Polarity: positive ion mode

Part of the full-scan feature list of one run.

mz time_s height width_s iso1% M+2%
332.959 21 2.0e4 2 - -
110.071 21 1.9e4 2 - -
495.933 21 1.6e4 2 - -
385.002 21 1.4e4 2 - -
399.146 21 1.3e4 2 - -
189.134 21 1.0e4 2 - -
169.987 21 9.1e3 2 - -
427.092 21 8.4e3 2 - -
350.930 21 8.1e3 1 - -
353.054 21 8.1e3 2 - -
479.959 21 7.6e3 1 - -
290.149 21 7.4e3 1 - -
658.907 21 6.9e3 1 - -
278.987 21 6.5e3 2 - -
195.003 21 5.4e3 2 - -
468.892 21 4.8e3 1 - -
157.108 21 4.4e3 2 - -
184.319 22 3.7e4 1 - -
515.219 22 3.2e4 1 - -
367.142 22 3.0e4 1 - -
254.021 22 2.5e4 2 - -
369.028 22 2.2e4 2 - -
241.032 22 2.2e4 2 8 -
124.999 22 2.1e4 2 - -
238.046 22 1.3e4 2 - -
137.071 22 1.1e4 2 - -
320.978 22 1.1e4 3 - -
336.950 22 9.6e3 3 - -
483.950 22 8.0e3 2 - -
435.988 22 7.5e3 1 - -
414.005 22 7.2e3 2 - -
467.974 22 6.4e3 2 - -
532.003 22 6.4e3 1 - -
606.039 22 5.1e3 1 - -
516.026 22 5.1e3 1 - -
590.067 22 4.9e3 1 - -
473.946 22 4.8e3 1 - -
630.950 22 3.9e3 2 - -
298.995 22 3.4e4 2 - -
283.020 22 3.0e4 3 - -
511.101 22 2.3e4 2 17 -
84.044 22 1.6e4 2 - -
159.077 22 9.5e3 2 - -
421.075 22 7.2e3 2 - -
371.993 22 5.1e3 2 - -
549.056 22 5.1e3 2 - -
304.166 22 4.6e3 2 - -
405.202 22 4.1e3 2 - -
365.107 22 3.6e4 2 9 -
126.022 22 1.7e4 2 - -
433.211 22 6.3e3 2 - -
102.054 22 6.3e3 1 - -
364.049 22 5.8e3 1 - -
313.054 22 4.9e3 4 - -
340.022 22 4.4e3 2 - -
216.062 22 4.1e3 3 - -
204.998 22 4.1e3 2 - -
416.029 22 4.0e3 3 - -
129.065 22 2.5e4 2 - -
204.151 22 2.3e4 2 - -
214.091 22 1.8e4 2 - -
284.081 22 1.2e4 2 - -
114.065 22 9.8e3 2 - -
394.036 22 7.1e3 5 - -
652.240 22 4.2e3 1 - -
344.088 22 3.9e3 2 - -
90.055 23 3.3e4 2 - -
146.117 23 2.5e4 1 - -
274.093 23 1.2e4 2 - -
641.106 23 7.2e3 2 26 -
814.294 23 5.3e3 1 30 -
668.035 23 4.9e3 3 - -
256.017 23 4.5e3 3 - -
138.055 23 4.4e3 2 - -
429.109 23 4.4e3 3 - -
381.964 23 3.8e3 3 - -
317.195 23 2.8e4 2 14 -
228.978 23 1.9e4 2 - -
332.097 23 1.2e4 2 - -
102.091 23 1.1e4 1 - -
347.206 23 8.1e3 2 - -
369.252 23 8.0e3 2 - -
177.006 23 4.9e3 9 - -
466.135 23 4.7e3 1 - -
326.960 23 4.6e3 2 - -
391.151 23 4.3e3 1 - -
374.218 23 2.9e4 2 - -
247.044 23 2.3e4 3 - -
488.262 23 2.2e4 2 28 -
431.240 23 1.7e4 2 - -
867.245 23 1.1e4 2 - -
363.190 23 1.0e4 1 - -
272.173 23 9.7e3 2 - -
851.273 23 7.5e3 2 33 -
404.228 23 7.2e3 2 - -
311.970 23 6.8e3 3 - -
329.196 23 6.7e3 2 34 -
330.064 23 5.9e3 2 - -
276.157 23 5.7e3 3 - -
546.295 23 5.2e3 2 - -
345.218 23 5.1e3 2 - -
388.232 23 5.1e3 2 - -
247.202 23 4.9e3 2 - -
462.248 23 4.2e3 2 - -
136.062 24 2.6e4 2 - -
362.017 24 2.5e4 2 - -
327.071 24 2.5e4 2 11 -
112.050 24 2.1e4 2 - -
371.114 24 2.1e4 2 - -
238.039 24 2.1e4 2 9 -
176.038 24 2.0e4 3 - -
461.251 24 1.7e4 1 - -
364.065 24 1.6e4 2 - -
324.060 24 1.6e4 2 - -
152.057 24 1.6e4 2 - -
188.130 24 1.5e4 2 22 -
346.044 24 1.5e4 2 - -
545.285 24 1.1e4 2 - -
263.018 24 1.0e4 4 - -
88.021 24 9.9e3 2 - -
139.086 24 9.1e3 2 - -
170.075 24 8.5e3 2 - -
386.032 24 8.5e3 2 - -
304.163 24 8.3e3 2 - -
347.031 24 7.8e3 2 - -
363.004 24 7.6e3 2 - -
360.225 24 7.1e3 2 - -
330.060 24 7.0e3 2 - -
560.285 24 6.6e3 1 35 -
314.082 24 6.6e3 2 - -
186.111 24 6.5e3 2 - -
402.023 24 6.3e3 2 - -
370.056 24 6.1e3 1 - -
125.071 24 5.6e3 1 - -
403.238 24 5.2e3 1 - -
194.048 24 4.9e3 2 - -
231.101 24 4.9e3 2 - -
385.130 24 4.5e3 2 - -
173.092 24 4.5e3 2 - -
559.298 24 4.2e3 2 - -
402.244 24 4.0e3 2 - -
158.027 24 2.4e4 69 - -
205.102 24 2.0e4 2 - -
405.211 24 1.5e4 2 - -
172.134 24 9.0e3 2 - -
192.161 24 8.6e3 2 - -
166.087 24 7.3e3 2 - -
286.148 24 5.1e3 2 - -
331.208 24 4.8e3 3 - -
178.089 24 4.5e3 2 - -
146.028 24 1.3e4 2 - -
192.033 24 6.6e3 3 - -
222.031 25 5.3e3 3 - -
179.991 25 4.3e3 9 - -
193.931 25 7.8e3 8 - -
223.965 25 4.0e3 10 - -
218.983 25 1.1e4 7 - -
265.023 26 6.8e3 8 - -
161.981 26 6.7e3 8 - -
147.113 26 3.9e3 8 - -
136.932 26 2.1e4 9 - -
204.997 26 1.0e4 7 - -
316.997 26 4.3e3 6 - -
236.073 27 8.4e3 8 - -
195.969 27 2.3e4 10 - -
630.071 27 5.0e3 9 - -
646.040 28 1.4e4 10 18 -
223.005 28 5.1e3 4 - -
236.995 28 4.1e3 7 - -
172.976 28 3.9e3 5 - -
232.013 29 8.2e3 4 - -
223.008 29 5.3e3 5 - -
167.012 30 4.7e3 8 - -
255.006 30 4.1e3 2 - -
214.918 30 6.7e3 6 - -
362.997 30 5.0e3 3 - -
159.968 30 9.0e3 6 - -
123.040 31 5.5e3 7 - -
203.038 31 7.1e3 3 - -
273.957 31 2.6e4 1 - -
141.001 31 1.8e4 1 - -
77.039 31 1.1e4 2 - -
194.154 31 9.6e3 4 - -
88.022 31 9.2e3 1 - -
151.035 31 7.1e3 1 - -
160.134 32 3.2e4 2 - -
202.038 32 8.3e3 3 - -
279.092 32 6.0e3 1 - -
431.238 32 5.0e3 2 26 -
653.103 32 3.8e3 2 - -
228.081 32 2.4e4 2 - -
136.062 32 1.9e4 2 - -
146.027 32 1.1e4 4 - -
515.144 32 8.8e3 2 38 -
186.110 32 7.6e3 1 - -
461.244 32 6.8e3 2 - -
545.281 32 6.6e3 2 - -
488.257 32 4.6e3 3 27 -
279.677 32 4.2e3 2 - -
370.051 32 4.2e3 2 - -
196.985 32 4.1e3 2 - -
112.050 33 3.0e4 2 - -
371.114 33 1.7e4 1 15 -
349.070 33 1.5e4 2 15 -
113.034 33 1.5e4 2 - -
324.058 33 1.5e4 2 - -
346.040 33 9.6e3 2 - -
361.185 33 9.3e3 1 - -
362.010 33 9.2e3 3 - -
172.132 33 6.8e3 2 - -
596.171 33 6.4e3 2 47 -
304.160 33 5.3e3 2 - -
152.056 33 3.3e4 3 6 -
203.146 33 1.4e4 2 - -
192.159 33 8.3e3 2 - -
386.043 33 6.6e3 2 - -
402.017 33 6.1e3 2 - -
188.023 33 3.4e4 3 - -
237.027 33 2.3e4 2 - -
113.963 33 2.2e4 218 7 -
170.012 33 2.0e4 3 - -
110.009 33 1.7e4 8 - -
226.961 33 1.7e4 3 - -
201.007 33 1.5e4 2 - -
110.974 33 1.2e4 3 - -
309.049 33 1.1e4 2 - -
206.033 33 7.8e3 3 - -
166.086 33 5.2e3 2 - -
260.043 33 4.0e3 2 - -
277.032 33 3.9e3 4 - -
229.049 33 3.9e3 2 - -
241.000 34 8.6e3 1 - -
154.033 34 5.0e3 3 - -
297.015 34 4.9e3 1 - -
346.997 34 1.4e4 3 - -
302.969 34 8.5e3 3 - -
393.002 34 6.0e3 2 - -
145.049 34 4.9e3 2 - -
167.511 34 4.8e3 2 - -
158.505 34 4.3e3 3 - -
377.026 34 3.9e3 2 - -
285.981 34 4.7e3 3 - -
96.044 34 7.2e3 2 - -
265.023 35 2.6e4 4 - -
249.046 35 4.3e3 5 - -
324.043 35 2.1e4 2 - -
401.060 35 6.0e3 2 - -
193.003 35 2.4e4 4 - -
300.007 35 9.9e3 2 - -
110.034 36 3.5e4 3 - -
357.036 36 3.4e4 2 18 -
409.001 36 2.3e4 2 10 -
374.025 36 2.2e4 2 18 -
272.970 36 2.1e4 3 - -
311.030 36 2.0e4 2 14 -
295.064 36 1.1e4 3 - -
156.020 36 1.1e4 3 15 -
236.970 36 1.1e4 2 - -
239.006 36 7.9e3 2 - -
120.019 36 7.2e3 3 - -
341.058 36 5.7e3 2 - -
288.028 36 5.6e3 2 - -
216.017 36 5.2e3 3 - -
234.028 36 5.2e3 3 - -
291.999 36 5.0e3 2 - -
327.002 36 4.7e3 2 - -
205.021 36 2.2e4 3 - -
272.967 36 2.2e4 3 - -
237.989 36 1.7e4 3 - -
117.518 36 1.0e4 3 - -
222.000 36 1.0e4 3 - -
108.513 36 5.1e3 3 - -
94.040 36 4.4e3 3 - -
481.015 36 3.9e3 3 - -
499.028 36 1.3e4 3 15 -
126.524 36 4.4e3 3 - -
347.023 38 1.1e4 4 - -
422.026 38 1.1e4 4 - -
404.015 38 9.8e3 4 - -
229.155 38 8.4e3 3 - -
213.015 38 7.0e3 3 - -
258.943 38 5.3e3 2 - -
390.985 38 3.9e3 4 - -
298.045 39 4.2e3 3 - -
236.073 40 8.8e3 3 - -
282.119 40 1.7e4 3 - -
150.076 40 6.0e3 3 - -
405.209 40 1.4e4 3 17 -
250.093 40 6.6e3 4 14 -
269.529 40 5.2e3 3 28 -
236.992 41 2.6e4 3 - -
130.049 41 2.4e4 3 - -
136.062 41 2.3e4 4 - -
223.032 41 1.1e4 3 - -
241.156 41 8.4e3 5 - -
227.035 41 6.7e3 2 - -
370.052 41 6.4e3 4 12 -
296.032 41 4.4e3 4 - -
167.996 41 4.0e3 3 - -
241.153 41 8.1e3 3 14 -
232.013 41 6.2e3 5 - -
255.003 41 5.8e3 13 - -
257.059 41 4.7e3 4 - -
227.066 43 5.9e3 3 - -
128.951 43 1.5e4 335 - -
298.040 43 4.2e3 11 - -
154.990 44 8.0e3 165 - -
220.023 44 7.0e3 12 - -
141.958 45 1.9e4 77 - -
255.945 45 6.0e3 7 - -
169.044 45 4.0e3 13 - -
298.043 46 4.4e3 11 21 -
257.975 46 6.6e3 5 - -
203.034 46 1.3e4 12 - -
173.000 47 3.8e3 16 - -
118.122 47 6.1e3 14 - -
206.048 48 1.1e4 6 - -
145.000 48 3.8e3 18 - -
249.055 48 5.8e3 2 - -
135.030 48 4.0e3 9 - -
397.004 48 4.0e3 6 - -
412.980 49 6.5e3 6 18 -
386.046 49 4.9e3 9 25 -
261.057 49 3.3e4 8 9 -
364.064 49 1.5e4 9 15 -
181.025 49 8.0e3 4 - -
402.011 49 5.3e3 10 - -
309.999 49 4.1e3 9 - -
171.534 49 1.8e4 6 - -
313.051 49 1.6e4 5 22 17
346.018 49 9.6e3 6 - -
264.051 49 7.8e3 4 - -
380.997 49 7.5e3 6 - -
323.545 49 4.6e3 4 33 -
113.034 50 4.0e4 5 - -
347.039 50 9.1e3 5 - -
388.067 50 6.2e3 6 - -
573.099 50 6.0e3 4 25 -
196.986 50 5.3e3 6 - -
203.007 50 1.3e4 2 - -
162.529 50 1.0e4 6 - -
405.057 50 6.9e3 4 16 -
192.008 50 5.7e3 6 - -
180.539 50 5.1e3 6 - -
210.018 50 6.5e3 6 - -
251.084 50 6.3e3 5 - -
527.092 51 3.9e3 3 - -
280.092 51 1.9e4 6 - -
464.096 51 1.6e4 3 16 -
283.024 51 1.2e4 5 - -
121.064 51 8.3e3 4 - -
250.054 51 4.9e3 3 - -
91.054 52 3.1e4 4 7 -
95.049 52 3.0e4 4 6 -
204.062 52 1.3e4 4 9 -
401.102 52 1.3e4 3 - -
118.064 52 9.2e3 4 - -
317.998 52 8.9e3 4 14 -
349.986 52 5.7e3 5 - -
220.026 52 9.3e3 4 - -
134.117 52 7.5e3 9 - -
324.075 53 4.5e3 3 26 -
240.972 54 4.0e3 3 - -
322.076 55 1.0e4 5 - -
173.028 55 8.0e3 3 - -
272.960 55 7.3e3 4 - -
202.038 55 6.8e3 3 - -
240.975 55 4.3e3 3 - -
331.001 55 4.2e3 3 - -
189.007 55 2.7e4 3 - -
132.101 55 2.3e4 3 - -
344.058 55 8.8e3 5 15 -
360.025 55 5.9e3 7 - -
304.066 55 4.1e3 5 - -
86.096 55 1.9e4 3 5 -
275.094 55 4.6e3 3 - -
270.127 57 5.9e3 4 - -
236.070 58 1.5e4 9 - -
257.979 58 8.4e3 3 - -
118.122 58 5.4e3 5 - -
255.000 58 4.2e3 4 - -
176.037 58 2.3e4 3 7 -
255.942 58 7.2e3 4 - -
229.083 60 5.6e3 3 - -
301.143 60 2.0e4 2 10 -
347.149 60 1.9e4 3 15 3
234.065 60 9.3e3 4 - -
200.076 60 7.3e3 4 21 -
359.041 60 6.3e3 5 - -
364.138 60 6.1e3 3 - -
327.052 60 5.7e3 5 - -
488.195 60 3.9e3 3 21 -
86.096 60 3.1e4 3 5 -
385.127 60 1.9e4 6 20 16
432.238 60 1.7e4 3 20 -
319.152 60 1.4e4 3 - -
470.185 60 1.2e4 3 17 -
300.005 60 8.8e3 5 - -
399.109 60 8.4e3 3 15 -
360.181 60 7.5e3 3 21 -
